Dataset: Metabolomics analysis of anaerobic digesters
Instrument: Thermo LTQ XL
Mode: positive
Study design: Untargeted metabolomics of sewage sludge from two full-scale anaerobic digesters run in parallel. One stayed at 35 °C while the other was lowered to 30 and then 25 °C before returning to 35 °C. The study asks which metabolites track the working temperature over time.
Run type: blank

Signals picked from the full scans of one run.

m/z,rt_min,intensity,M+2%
268.097,3.72,1.0e4,-
60.063,3.72,5.4e3,-
100.112,3.74,7.2e3,-
435.250,3.74,4.9e3,-
113.045,3.77,6.6e3,-
122.096,3.77,6.0e3,-
60.044,3.79,2.9e5,-
228.196,3.80,6.1e3,-
60.044,3.82,3.4e5,-
100.112,3.82,8.3e3,-
286.122,3.82,7.2e3,-
326.067,3.83,8.2e3,-
89.079,3.85,1.0e4,-
325.069,3.85,5.5e3,-
60.044,3.88,3.5e5,-
59.060,3.90,2.2e5,-
105.042,3.90,1.4e4,-
60.044,3.93,3.6e5,-
397.294,3.93,7.8e3,-
112.050,3.93,7.5e3,-
333.299,3.93,6.1e3,-
81.044,3.95,7.1e3,-
172.133,3.96,5.3e3,-
286.120,3.98,1.1e4,-
288.117,3.98,6.8e3,-
286.108,4.01,1.1e4,-
138.077,4.01,4.8e3,-
60.044,4.03,3.3e5,-
123.091,4.03,1.4e4,-
100.112,4.03,5.8e3,-
326.067,4.04,6.7e3,-
368.028,4.06,2.0e4,-
64.015,4.07,3.4e5,-
60.044,4.09,3.1e5,-
439.382,4.09,5.6e3,-
112.895,4.10,1.1e4,-
268.097,4.14,1.2e4,-
105.042,4.14,8.5e3,-
286.120,4.15,7.7e3,-
59.060,4.17,2.2e5,-
